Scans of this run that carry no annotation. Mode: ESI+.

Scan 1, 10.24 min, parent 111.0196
mz,intensity
78.0031,19
78.9980,71
79.9952,12
83.9954,13
88.0024,100
91.0065,9
93.9132,18
97.0093,68
98.0135,8
100.0119,55
101.0110,14
109.0172,11
111.0167,12

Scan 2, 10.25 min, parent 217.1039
mz,intensity
91.0518,7
117.0249,7
157.0583,8
164.9786,8
165.0281,5
174.0551,6
174.9556,5
175.9509,9
194.0751,5
200.0192,4
203.0887,6
217.1034,100

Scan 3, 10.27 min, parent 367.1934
mz,intensity
93.0661,5
118.9766,5
121.1014,11
124.0881,8
130.0799,5
140.0644,4
145.0969,5
146.1025,4
150.9072,6
151.0449,4
175.1500,8
184.1776,6
200.8851,6
211.0801,5
227.0573,4
229.0705,6
231.0668,7
243.2217,6
249.0950,6
252.0449,5
253.0928,7
271.1073,5
277.1108,4
324.8377,4
332.1109,5
365.1311,10
365.2464,5
367.1916,100

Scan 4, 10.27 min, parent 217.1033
mz,intensity
85.0085,5
104.0545,9
124.0071,8
134.9295,6
136.9270,7
153.9414,8
175.0311,7
207.0877,8
217.1051,100

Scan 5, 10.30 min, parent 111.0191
mz,intensity
77.9974,20
78.9984,92
83.9960,100
84.9946,13
87.0022,18
87.9834,14
88.0027,100
88.0185,21
89.0007,17
91.0039,16
96.0095,17
97.0085,83
98.0050,12
98.9965,17
99.0126,18
99.9884,18
100.0125,25
102.9529,14
109.0278,18

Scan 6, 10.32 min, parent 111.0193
mz,intensity
78.9985,45
83.9971,10
88.0042,100
89.0018,9
96.0099,8
97.0088,74
97.0275,11
99.0159,12
100.0108,15
100.0291,10
106.0040,11
109.0175,21
111.0228,10

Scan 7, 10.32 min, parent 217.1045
mz,intensity
115.9613,9
133.9267,15
149.0074,4
151.9401,16
159.0583,6
174.9576,15
192.9774,5
193.9273,4
208.1010,8
210.9252,6
217.1011,100

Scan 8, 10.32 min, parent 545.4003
mz,intensity
88.0405,4
89.0576,4
133.0849,3
136.0470,3
146.9895,4
151.0398,3
164.9204,3
184.8978,4
206.0279,3
229.8723,3
233.0780,3
237.2198,4
270.0207,3
273.2132,4
307.1031,3
314.0354,4
315.8523,4
358.1162,3
370.0794,4
411.0149,3
440.7909,3
477.3334,3
480.0397,3
507.4990,3
510.0248,6
526.2346,4
542.4461,3
545.3989,100

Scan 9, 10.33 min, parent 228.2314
mz,intensity
90.9710,4
95.0853,2
110.0708,4
115.9621,6
116.9805,4
119.0693,3
126.9637,3
141.9794,3
145.9620,4
151.1127,3
164.9779,3
166.9801,2
181.9391,5
181.9800,3
185.0052,4
186.9485,4
187.0896,5
187.9771,3
203.9883,4
210.1468,4
216.1204,4
216.9459,4
228.2301,100

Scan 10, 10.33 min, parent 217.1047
mz,intensity
90.9756,11
133.9270,6
135.9269,23
135.9674,11
151.0331,12
151.9166,12
151.9387,9
174.8554,10
176.9485,25
177.9890,16
193.9914,11
196.0067,10
197.0835,14
207.1265,8
217.1026,100

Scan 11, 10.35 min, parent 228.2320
mz,intensity
98.9767,20
128.9416,8
140.0065,8
145.9565,8
158.0076,8
158.9619,11
161.9659,9
186.9793,14
209.1091,10
210.1287,16
215.0743,6
216.0700,11
226.0233,8
228.2302,100

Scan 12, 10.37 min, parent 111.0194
mz,intensity
78.9960,33
79.0294,8
79.0805,7
79.9968,13
88.0061,100
89.0014,33
92.0098,14
96.0091,12
97.0091,66
98.0012,17
100.0112,46
106.0123,25
109.0197,14

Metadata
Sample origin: Mus musculus
Mass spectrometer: Bruker impact HD (Q-TOF)
Study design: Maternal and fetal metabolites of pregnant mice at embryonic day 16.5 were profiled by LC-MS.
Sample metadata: time: embryonic day 16.5
Study: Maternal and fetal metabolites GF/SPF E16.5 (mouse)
